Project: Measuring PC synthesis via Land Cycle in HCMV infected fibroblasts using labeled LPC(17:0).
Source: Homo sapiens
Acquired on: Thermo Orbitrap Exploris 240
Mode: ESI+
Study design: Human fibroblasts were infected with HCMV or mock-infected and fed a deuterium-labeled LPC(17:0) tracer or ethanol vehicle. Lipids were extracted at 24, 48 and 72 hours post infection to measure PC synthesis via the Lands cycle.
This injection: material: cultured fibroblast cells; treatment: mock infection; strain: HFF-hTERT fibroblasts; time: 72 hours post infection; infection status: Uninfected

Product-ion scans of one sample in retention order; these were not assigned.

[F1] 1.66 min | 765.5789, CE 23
1) (96.8318,87%)
2) (106.5356,78%)
3) (109.1837,76%)
4) (177.7793,88%)
5) (178.3430,94%)
6) (218.0805,100%)
7) (255.4431,98%)
8) (287.5884,98%)
9) (435.7634,100%)

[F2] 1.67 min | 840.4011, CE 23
1) (138.9061,28%)
2) (155.1061,25%)
3) (196.8652,41%)
4) (197.8392,26%)
5) (202.0888,45%)
6) (254.8242,64%)
7) (256.8223,67%)
8) (372.7389,40%)
9) (430.6975,96%)
10) (432.6952,75%)
11) (488.6552,42%)
12) (490.6529,59%)
13) (546.6154,52%)
14) (548.6119,81%)
15) (550.6093,50%)
16) (602.6818,27%)
17) (606.5700,58%)
18) (666.5247,34%)
19) (668.4388,25%)
20) (780.4482,100%)
21) (782.4459,73%)
22) (784.4393,43%)

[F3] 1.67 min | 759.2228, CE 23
1) (149.0444,12%)
2) (156.0148,9%)
3) (176.0660,11%)
4) (221.0848,23%)
5) (225.0428,14%)
6) (226.8405,11%)
7) (239.0945,15%)
8) (281.0517,25%)
9) (282.0523,21%)
10) (299.0621,100%)
11) (300.0617,47%)
12) (355.0695,47%)
13) (356.0709,34%)
14) (359.0292,32%)
15) (360.0298,23%)
16) (415.0368,34%)
17) (416.0370,35%)
18) (429.0894,36%)
19) (430.0897,47%)
20) (503.1083,41%)
21) (504.1079,63%)
22) (606.5686,12%)

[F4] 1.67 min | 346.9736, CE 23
1) (93.9964,1%)
2) (213.7952,1%)
3) (216.8204,1%)
4) (259.2866,1%)
5) (262.9702,2%)
6) (287.1214,2%)
7) (291.0016,2%)
8) (304.9254,3%)
9) (305.0174,3%)
10) (332.9564,8%)
11) (346.9733,100%)

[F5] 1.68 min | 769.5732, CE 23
1) (80.9479,88%)
2) (95.0765,75%)
3) (246.2659,71%)
4) (491.5894,73%)
5) (722.0428,100%)

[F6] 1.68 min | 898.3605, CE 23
1) (231.9538,18%)
2) (256.8208,25%)
3) (372.7383,19%)
4) (406.8972,16%)
5) (430.6964,55%)
6) (432.6943,32%)
7) (488.6561,31%)
8) (490.6523,42%)
9) (510.2882,16%)
10) (546.6154,37%)
11) (548.6116,100%)
12) (550.6093,35%)
13) (551.3069,15%)
14) (588.3345,16%)
15) (604.5697,22%)
16) (606.5707,40%)
17) (608.5687,31%)
18) (664.5275,41%)
19) (666.5238,17%)
20) (724.4802,17%)
21) (735.5626,15%)
22) (780.4446,34%)

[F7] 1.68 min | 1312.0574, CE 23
1) (202.0888,4%)
2) (439.2814,2%)
3) (577.1277,2%)
4) (666.5246,5%)
5) (668.5244,4%)
6) (778.4522,5%)
7) (780.4451,15%)
8) (782.4421,49%)
9) (784.4387,100%)
10) (786.4365,70%)
11) (788.4329,22%)
12) (790.4348,3%)
13) (956.3140,3%)
14) (958.3122,8%)
15) (960.3129,13%)
16) (962.3131,10%)
17) (1016.2755,2%)
18) (1020.2661,3%)
19) (1022.2659,2%)
20) (1197.1580,2%)

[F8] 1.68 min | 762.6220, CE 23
1) (145.0171,54%)
2) (164.8549,55%)
3) (165.0099,65%)
4) (212.9435,64%)
5) (341.7086,59%)
6) (431.0878,100%)
7) (482.9366,57%)
8) (510.9768,56%)
9) (624.5171,60%)
10) (707.9822,63%)

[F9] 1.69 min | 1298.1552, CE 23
1) (134.9246,7%)
2) (200.9180,7%)
3) (239.8385,8%)
4) (318.7145,9%)
5) (736.3170,7%)
6) (776.4518,21%)
7) (778.4484,31%)
8) (780.4434,67%)
9) (782.4411,100%)
10) (784.4396,79%)
11) (786.4352,19%)
12) (788.4421,9%)
13) (872.1830,9%)
14) (912.7463,7%)
15) (954.3217,13%)
16) (956.3165,26%)
17) (958.3160,26%)
18) (960.3106,13%)
19) (976.2775,10%)
20) (1018.2688,10%)
21) (1036.8607,9%)
22) (1192.1517,9%)

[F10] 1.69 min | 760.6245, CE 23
1) (202.0888,23%)
2) (239.0948,23%)
3) (281.0511,35%)
4) (282.0523,16%)
5) (286.0149,15%)
6) (299.0617,100%)
7) (300.0623,22%)
8) (301.0602,36%)
9) (355.0701,39%)
10) (356.0696,21%)
11) (357.0682,34%)
12) (359.0286,22%)
13) (360.0294,30%)
14) (361.0264,21%)
15) (415.0371,22%)
16) (417.0342,28%)
17) (429.0905,26%)
18) (430.0898,28%)
19) (431.0876,40%)
20) (503.1090,31%)
21) (504.1093,16%)
22) (505.1064,53%)

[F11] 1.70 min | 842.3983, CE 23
1) (148.1086,22%)
2) (256.8211,31%)
3) (258.8187,28%)
4) (432.6940,73%)
5) (490.6523,34%)
6) (496.7182,23%)
7) (548.6085,57%)
8) (550.6085,100%)
9) (610.5580,23%)
10) (652.4792,24%)
11) (666.5327,24%)
12) (780.4446,27%)
13) (782.4371,31%)
14) (784.4403,45%)
15) (786.4387,41%)

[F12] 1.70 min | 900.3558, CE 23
1) (254.8242,22%)
2) (256.8205,25%)
3) (324.9566,20%)
4) (352.7479,23%)
5) (354.7623,22%)
6) (430.6972,27%)
7) (432.6932,43%)
8) (434.6924,23%)
9) (488.6555,29%)
10) (490.6518,52%)
11) (546.6127,40%)
12) (548.6110,80%)
13) (550.6061,100%)
14) (578.6710,20%)
15) (606.5675,38%)
16) (608.5654,59%)
17) (610.5630,25%)
18) (666.5253,55%)
19) (668.5203,32%)
20) (782.4394,28%)
21) (784.4412,35%)
22) (821.3099,20%)

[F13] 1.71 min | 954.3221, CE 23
1) (116.9146,10%)
2) (145.0677,11%)
3) (256.8220,23%)
4) (428.7005,17%)
5) (430.6974,27%)
6) (432.6955,21%)
7) (486.6590,18%)
8) (488.6556,41%)
9) (530.9296,11%)
10) (544.6176,24%)
11) (546.6134,100%)
12) (548.6102,61%)
13) (558.1161,10%)
14) (604.5723,42%)
15) (606.5701,33%)
16) (660.5281,12%)
17) (662.5305,76%)
18) (664.5255,85%)
19) (720.4888,13%)
20) (722.4872,26%)
21) (778.4481,25%)
22) (780.4453,48%)

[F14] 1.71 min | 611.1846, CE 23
1) (139.0764,7%)
2) (167.0555,9%)
3) (221.0845,8%)
4) (239.0951,16%)
5) (256.8207,13%)
6) (258.8176,28%)
7) (260.8148,10%)
8) (262.7349,7%)
9) (299.0618,12%)
10) (300.0638,8%)
11) (347.9510,7%)
12) (355.0696,75%)
13) (356.0701,100%)
14) (372.0686,6%)
15) (416.0371,10%)
16) (564.8986,7%)
17) (611.1843,26%)

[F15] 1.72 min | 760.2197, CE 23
1) (137.1344,13%)
2) (149.0451,18%)
3) (208.8048,13%)
4) (223.2710,13%)
5) (281.0523,27%)
6) (299.0615,100%)
7) (300.0626,36%)
8) (301.0597,49%)
9) (341.0180,18%)
10) (355.0708,34%)
11) (356.0705,15%)
12) (357.0681,30%)
13) (359.0285,26%)
14) (415.0387,18%)
15) (416.0382,16%)
16) (417.0352,47%)
17) (429.0889,35%)
18) (430.0891,22%)
19) (431.0863,70%)
20) (503.1093,20%)
21) (504.1074,25%)
22) (505.1059,45%)

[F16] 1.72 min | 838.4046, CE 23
1) (158.1715,29%)
2) (254.8235,58%)
3) (256.8214,45%)
4) (305.0227,41%)
5) (366.3725,35%)
6) (385.8021,35%)
7) (422.4933,37%)
8) (430.6964,81%)
9) (432.6935,43%)
10) (488.6562,50%)
11) (535.3598,36%)
12) (546.6161,39%)
13) (548.6107,100%)
14) (592.3808,31%)
15) (604.5731,39%)
16) (606.5707,58%)
17) (778.4427,39%)
18) (780.4423,69%)
19) (819.3076,35%)

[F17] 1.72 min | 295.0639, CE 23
1) (64.0663,12%)
2) (102.9413,13%)
3) (295.0648,100%)

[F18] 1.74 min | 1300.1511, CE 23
1) (170.9550,10%)
2) (184.9797,9%)
3) (201.7646,12%)
4) (202.0657,14%)
5) (304.0594,11%)
6) (662.5333,11%)
7) (743.5445,11%)
8) (776.4490,46%)
9) (778.4477,89%)
10) (780.4449,64%)
11) (782.4399,100%)
12) (784.4366,90%)
13) (786.4372,29%)
14) (788.4317,15%)
15) (822.7146,10%)
16) (903.3073,10%)
17) (956.3207,20%)
18) (958.3191,23%)
19) (960.3154,30%)

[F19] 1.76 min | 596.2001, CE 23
1) (89.0582,2%)
2) (160.9792,2%)
3) (169.0974,2%)
4) (202.0657,4%)
5) (223.0884,2%)
6) (241.8234,2%)
7) (276.7292,2%)
8) (301.3683,2%)
9) (527.0385,2%)
10) (596.2003,100%)

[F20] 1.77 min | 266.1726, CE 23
1) (68.9515,1%)
2) (136.0348,1%)
3) (266.1725,100%)

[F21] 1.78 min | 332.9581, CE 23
1) (132.9433,1%)
2) (276.9866,8%)
3) (291.0019,20%)
4) (294.9974,1%)
5) (309.0124,3%)
6) (317.2370,1%)
7) (318.9419,9%)
8) (332.9580,100%)

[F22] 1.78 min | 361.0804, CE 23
1) (103.9501,7%)
2) (112.9314,7%)
3) (115.0878,7%)
4) (146.0224,7%)
5) (262.9711,24%)
6) (276.9863,100%)
7) (294.1962,5%)
8) (294.9966,18%)
9) (318.9430,25%)
10) (336.9549,9%)
11) (346.9899,19%)

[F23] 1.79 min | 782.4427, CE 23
1) (198.8626,8%)
2) (254.8236,18%)
3) (256.8210,34%)
4) (258.8193,10%)
5) (314.7788,22%)
6) (316.7764,11%)
7) (370.7416,9%)
8) (372.7386,28%)
9) (374.7347,26%)
10) (428.6990,14%)
11) (430.6964,87%)
12) (432.6934,100%)
13) (434.6909,26%)
14) (486.6567,8%)
15) (488.6553,55%)
16) (490.6524,82%)
17) (546.6139,31%)
18) (548.6104,77%)
19) (550.6073,48%)
20) (606.5696,35%)
21) (608.5668,30%)
22) (666.5264,10%)

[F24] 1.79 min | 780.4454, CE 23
1) (82.9449,5%)
2) (196.8657,10%)
3) (198.8627,5%)
4) (254.8236,26%)
5) (256.8209,25%)
6) (312.7828,11%)
7) (314.7792,14%)
8) (370.7410,14%)
9) (372.7388,30%)
10) (374.7347,13%)
11) (428.7000,31%)
12) (430.6961,100%)
13) (432.6935,58%)
14) (486.6607,20%)
15) (488.6552,72%)
16) (490.6522,51%)
17) (544.6158,9%)
18) (546.6136,55%)
19) (548.6107,59%)
20) (604.5721,20%)
21) (606.5685,29%)
22) (664.5297,11%)

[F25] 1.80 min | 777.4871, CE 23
1) (86.0034,32%)
2) (108.0680,26%)
3) (126.0051,30%)
4) (197.1965,34%)
5) (202.0885,48%)
6) (232.1383,25%)
7) (254.8241,46%)
8) (370.7419,47%)
9) (372.7377,30%)
10) (386.8662,27%)
11) (428.6999,55%)
12) (430.6978,100%)
13) (486.6587,34%)
14) (488.6558,47%)
15) (490.6529,33%)
16) (544.6147,37%)
17) (546.6130,50%)

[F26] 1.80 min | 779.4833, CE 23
1) (196.8656,22%)
2) (254.8246,25%)
3) (254.9777,13%)
4) (256.8213,24%)
5) (309.0993,14%)
6) (370.7420,23%)
7) (428.7000,24%)
8) (430.6980,100%)
9) (432.6943,44%)
10) (486.8408,13%)
11) (488.6566,73%)
12) (490.6530,41%)
13) (546.6133,45%)
14) (548.6118,49%)
15) (549.1152,14%)
16) (604.5719,29%)
17) (606.5676,35%)
18) (668.4431,18%)

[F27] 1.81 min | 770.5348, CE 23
1) (80.9482,72%)
2) (112.0454,73%)
3) (202.0888,100%)
4) (225.2450,59%)
5) (261.2505,63%)
6) (392.9674,70%)
7) (493.9321,72%)

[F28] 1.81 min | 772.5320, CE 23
1) (80.9480,89%)
2) (119.9349,63%)
3) (164.8811,66%)
4) (178.1508,72%)
5) (308.9752,67%)
6) (369.1229,76%)
7) (422.6840,86%)
8) (424.6822,100%)

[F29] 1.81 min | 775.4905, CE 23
1) (184.0358,52%)
2) (184.1408,75%)
3) (202.0887,100%)
4) (252.9578,53%)
5) (256.0238,65%)
6) (319.8346,71%)
7) (353.7886,64%)
8) (372.7410,64%)
9) (413.3652,52%)
10) (428.7037,59%)
11) (476.0472,54%)
12) (486.6549,65%)
13) (504.8062,59%)
14) (544.6130,66%)
15) (601.8584,53%)
16) (606.3310,50%)
17) (606.4062,65%)
18) (612.9839,69%)
19) (616.1500,59%)
20) (639.3643,54%)
21) (640.1271,65%)

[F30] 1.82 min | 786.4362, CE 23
1) (202.0889,10%)
2) (256.8205,27%)
3) (258.8184,22%)
4) (260.8142,8%)
5) (314.7806,16%)
6) (316.7773,22%)
7) (372.7385,15%)
8) (374.7351,37%)
9) (376.7332,25%)
10) (430.6969,11%)
11) (432.6927,70%)
12) (434.6906,100%)
13) (436.6881,27%)
14) (490.6536,33%)
15) (548.6107,15%)
16) (550.6082,59%)
17) (552.6035,43%)
18) (554.6014,12%)
19) (608.5665,25%)
20) (610.5621,27%)
21) (612.5604,18%)
22) (668.5240,13%)

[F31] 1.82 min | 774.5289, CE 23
1) (132.0285,78%)
2) (259.9149,64%)
3) (283.7216,74%)
4) (309.7041,71%)
5) (422.6837,89%)
6) (424.6788,100%)

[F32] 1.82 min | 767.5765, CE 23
1) (81.9829,75%)
2) (161.8002,74%)
3) (180.8352,75%)
4) (242.8092,92%)
5) (350.0923,70%)
6) (357.4240,100%)
7) (435.1643,88%)
8) (559.9650,81%)
9) (585.0049,88%)
10) (626.7424,86%)

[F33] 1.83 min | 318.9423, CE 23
1) (275.0069,15%)
2) (276.9861,4%)
3) (291.0016,6%)
4) (293.0177,3%)
5) (304.9283,3%)
6) (305.0174,100%)
7) (318.9422,46%)

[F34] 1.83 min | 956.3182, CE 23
1) (159.0159,12%)
2) (188.2246,12%)
3) (254.8251,13%)
4) (321.8794,13%)
5) (375.1459,12%)
6) (430.6975,34%)
7) (432.6942,39%)
8) (488.6560,27%)
9) (490.6525,21%)
10) (546.6134,69%)
11) (548.6104,67%)
12) (550.6089,25%)
13) (594.6881,12%)
14) (604.5721,33%)
15) (606.5699,59%)
16) (662.5302,48%)
17) (664.5291,100%)
18) (666.5245,46%)
19) (724.4821,20%)
20) (764.5777,13%)
21) (780.4478,39%)
22) (782.4456,40%)

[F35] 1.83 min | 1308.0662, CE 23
1) (162.8252,2%)
2) (202.0886,4%)
3) (664.5289,4%)
4) (666.5237,3%)
5) (668.5236,4%)
6) (724.4791,3%)
7) (732.1275,3%)
8) (778.4503,17%)
9) (780.4450,71%)
10) (782.4414,100%)
11) (784.3478,4%)
12) (784.4391,71%)
13) (786.4365,13%)
14) (809.6109,2%)
15) (954.3148,4%)
16) (956.3220,12%)
17) (958.3168,11%)
18) (960.3132,8%)
19) (1014.2819,3%)
20) (1016.2698,3%)
21) (1142.0049,3%)
22) (1210.5637,3%)

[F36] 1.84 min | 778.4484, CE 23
1) (196.8655,15%)
2) (254.8234,28%)
3) (256.8217,14%)
4) (312.7831,24%)
5) (314.7805,10%)
6) (370.7414,38%)
7) (372.7387,30%)
8) (417.4702,6%)
9) (426.6770,10%)
10) (428.6997,100%)
11) (430.6965,94%)
12) (486.6614,44%)
13) (488.6555,93%)
14) (544.6196,39%)
15) (546.6131,96%)
16) (566.3859,8%)
17) (577.2470,7%)
18) (602.5706,16%)
19) (603.9846,6%)
20) (604.5721,50%)
21) (614.3232,6%)
22) (662.5289,10%)

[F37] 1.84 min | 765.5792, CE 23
1) (140.9955,81%)
2) (155.8639,84%)
3) (228.2399,89%)
4) (476.5477,100%)
5) (697.8752,80%)

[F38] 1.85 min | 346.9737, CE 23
1) (101.9204,1%)
2) (109.0693,1%)
3) (201.8104,1%)
4) (260.9911,2%)
5) (262.9707,3%)
6) (272.9914,1%)
7) (276.9862,3%)
8) (291.0017,41%)
9) (295.0897,1%)
10) (304.9262,1%)
11) (305.0175,44%)
12) (309.0125,6%)
13) (316.9658,1%)
14) (317.0197,1%)
15) (323.0280,3%)
16) (332.9566,8%)
17) (346.9736,100%)

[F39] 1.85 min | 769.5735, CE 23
1) (236.1547,77%)
2) (262.0362,80%)
3) (404.2410,76%)
4) (560.1795,95%)
5) (680.4484,100%)
6) (711.6483,93%)
7) (766.8204,89%)

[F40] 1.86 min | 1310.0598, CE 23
1) (146.0088,3%)
2) (219.2186,3%)
3) (384.9207,3%)
4) (614.1794,4%)
5) (621.2833,4%)
6) (666.5240,7%)
7) (722.4918,3%)
8) (778.4467,7%)
9) (780.4437,42%)
10) (782.4417,83%)
11) (784.4383,100%)
12) (786.4364,48%)
13) (788.4307,9%)
14) (956.3195,8%)
15) (958.3121,11%)
16) (960.3135,16%)

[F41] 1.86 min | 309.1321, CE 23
1) (51.9454,1%)
2) (80.9478,4%)
3) (174.0582,14%)
4) (177.1027,2%)
5) (263.1207,4%)
6) (290.9115,5%)
7) (294.9063,2%)
8) (309.1291,100%)

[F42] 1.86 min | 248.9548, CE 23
1) (53.0393,2%)
2) (56.9326,2%)
3) (59.9143,2%)
4) (181.7993,2%)
5) (182.8815,2%)
6) (196.9982,2%)
7) (244.2798,2%)
8) (248.9548,100%)

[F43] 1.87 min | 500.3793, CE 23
1) (73.8946,20%)
2) (177.1110,19%)
3) (184.1819,21%)
4) (240.9146,23%)
5) (276.1158,21%)
6) (281.0521,20%)
7) (299.0615,27%)
8) (373.3476,19%)
9) (415.0371,46%)
10) (470.9021,100%)
11) (478.6848,28%)
12) (478.7280,23%)
13) (484.9195,33%)

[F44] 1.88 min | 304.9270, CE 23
1) (260.9914,11%)
2) (272.9906,3%)
3) (275.0071,5%)
4) (276.9861,9%)
5) (291.0018,100%)
6) (304.9268,18%)

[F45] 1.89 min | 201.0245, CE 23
1) (59.8972,2%)
2) (62.0359,1%)
3) (80.9477,2%)
4) (81.9374,2%)
5) (82.9449,3%)
6) (88.0676,2%)
7) (119.1561,2%)
8) (154.9832,2%)
9) (156.9984,2%)
10) (168.9982,5%)
11) (170.9951,4%)
12) (171.0140,7%)
13) (172.9936,2%)
14) (183.0139,5%)
15) (187.0087,60%)
16) (189.0052,42%)
17) (199.0086,2%)
18) (201.0245,100%)

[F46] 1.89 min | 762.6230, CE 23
1) (80.9480,97%)
2) (90.9530,100%)
3) (149.0454,80%)
4) (166.8039,81%)
5) (301.0604,90%)
6) (302.0626,91%)
7) (498.7858,75%)
8) (704.4657,83%)

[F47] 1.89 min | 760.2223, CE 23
1) (148.9517,16%)
2) (149.0447,18%)
3) (221.0848,31%)
4) (239.0955,40%)
5) (281.0515,40%)
6) (283.0495,30%)
7) (299.0619,100%)
8) (300.0618,37%)
9) (301.0599,65%)
10) (355.0704,30%)
11) (357.0692,23%)
12) (359.0291,57%)
13) (415.0384,24%)
14) (416.0365,21%)
15) (417.0359,45%)
16) (420.9255,22%)
17) (423.7380,18%)
18) (429.0892,47%)
19) (431.0886,74%)
20) (504.1086,34%)
21) (505.1078,64%)

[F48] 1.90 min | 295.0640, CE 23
1) (92.9323,13%)
2) (95.0872,14%)
3) (112.0137,14%)
4) (116.9052,14%)
5) (122.0911,16%)
6) (206.2344,15%)
7) (295.0649,100%)

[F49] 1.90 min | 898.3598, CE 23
1) (99.1281,46%)
2) (114.8745,48%)
3) (418.7430,52%)
4) (423.0353,50%)
5) (428.7045,50%)
6) (430.6975,100%)
7) (432.6941,67%)
8) (523.5535,48%)
9) (546.6068,56%)
10) (548.6089,53%)
11) (550.6176,42%)
12) (582.7189,42%)
13) (606.5657,61%)
14) (720.2589,47%)
15) (746.1430,46%)
16) (749.2732,43%)

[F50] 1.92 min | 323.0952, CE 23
1) (85.1138,5%)
2) (87.1146,5%)
3) (116.9723,7%)
4) (123.0623,5%)
5) (132.8242,5%)
6) (237.0093,5%)
7) (251.2852,6%)
8) (252.0689,5%)
9) (290.9108,38%)
10) (291.0017,7%)
11) (304.9269,66%)
12) (308.9207,23%)
13) (309.0136,5%)
14) (323.0952,100%)

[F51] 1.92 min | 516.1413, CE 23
1) (60.0170,24%)
2) (76.8790,24%)
3) (127.9351,27%)
4) (156.9088,24%)
5) (399.6667,26%)
6) (484.9167,100%)
7) (486.2628,29%)

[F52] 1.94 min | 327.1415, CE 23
1) (271.0791,1%)
2) (327.1413,100%)

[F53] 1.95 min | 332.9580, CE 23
1) (74.0033,1%)
2) (198.1784,1%)
3) (209.9446,1%)
4) (275.0066,4%)
5) (276.9861,12%)
6) (291.0017,22%)
7) (294.9979,2%)
8) (303.0385,1%)
9) (305.0173,7%)
10) (309.0131,2%)
11) (318.9416,9%)
12) (323.0300,1%)
13) (332.9580,100%)

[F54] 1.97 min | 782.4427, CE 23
1) (82.9450,13%)
2) (198.8626,12%)
3) (254.8244,24%)
4) (256.8210,41%)
5) (258.8193,10%)
6) (314.7807,21%)
7) (355.4132,9%)
8) (370.7414,12%)
9) (372.7376,23%)
10) (374.7353,21%)
11) (430.6967,78%)
12) (432.6939,100%)
13) (434.6914,35%)
14) (488.6565,54%)
15) (490.6527,92%)
16) (546.6138,29%)
17) (548.6107,76%)
18) (550.6068,67%)
19) (606.5697,32%)
20) (608.5672,36%)
21) (639.8259,10%)
22) (652.5919,9%)

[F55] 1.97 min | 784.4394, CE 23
1) (167.0125,13%)
2) (254.8243,16%)
3) (256.8211,34%)
4) (258.8175,15%)
5) (314.7806,16%)
6) (316.7765,23%)
7) (359.8998,14%)
8) (372.7379,25%)
9) (374.7364,44%)
10) (430.6954,65%)
11) (432.6932,100%)
12) (434.6890,82%)
13) (466.4833,12%)
14) (488.6576,27%)
15) (490.6512,75%)
16) (548.6093,58%)
17) (550.6083,97%)
18) (552.6036,41%)
19) (608.5654,48%)
20) (610.5641,17%)
21) (650.7375,14%)
22) (668.5240,15%)

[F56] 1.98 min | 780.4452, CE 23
1) (82.9448,11%)
2) (198.8624,15%)
3) (233.1302,11%)
4) (254.8234,24%)
5) (256.8218,15%)
6) (312.7841,19%)
7) (314.7802,17%)
8) (370.7394,11%)
9) (372.7387,32%)
10) (374.7360,16%)
11) (426.6763,13%)
12) (428.7014,26%)
13) (430.6962,100%)
14) (432.6941,53%)
15) (486.6618,17%)
16) (488.6556,78%)
17) (490.6517,42%)
18) (546.6156,58%)
19) (548.6111,58%)
20) (606.5674,31%)
21) (662.5328,15%)
22) (664.5273,12%)

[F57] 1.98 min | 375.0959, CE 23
1) (55.8898,3%)
2) (80.9479,6%)
3) (151.1754,3%)
4) (171.8223,3%)
5) (276.9860,21%)
6) (291.0018,100%)
7) (291.0220,5%)
8) (291.1898,4%)
9) (309.0125,11%)
10) (321.9769,3%)
11) (332.9584,18%)
12) (355.9230,4%)
13) (361.0059,4%)

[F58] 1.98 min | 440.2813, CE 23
1) (78.9741,6%)
2) (101.1196,6%)
3) (311.1297,100%)
4) (321.0153,6%)
5) (425.9513,72%)
6) (426.9482,31%)
7) (440.2816,16%)

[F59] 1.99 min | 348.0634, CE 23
1) (67.0978,9%)
2) (74.8988,10%)
3) (75.0256,9%)
4) (291.0015,11%)
5) (292.0020,81%)
6) (292.9981,11%)
7) (306.0176,100%)
8) (310.0122,13%)
9) (333.9586,18%)

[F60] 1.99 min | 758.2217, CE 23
1) (80.9479,7%)
2) (149.0449,7%)
3) (160.0837,4%)
4) (167.0557,7%)
5) (180.1162,4%)
6) (203.1850,5%)
7) (221.0847,16%)
8) (225.0429,8%)
9) (239.0941,20%)
10) (281.0507,27%)
11) (295.1046,6%)
12) (299.0618,100%)
13) (341.0169,8%)
14) (355.0698,34%)
15) (359.0289,36%)
16) (415.0363,41%)
17) (429.0889,55%)
18) (441.8956,4%)
19) (503.1074,56%)
20) (555.8455,5%)
21) (640.7615,4%)
22) (758.2247,7%)
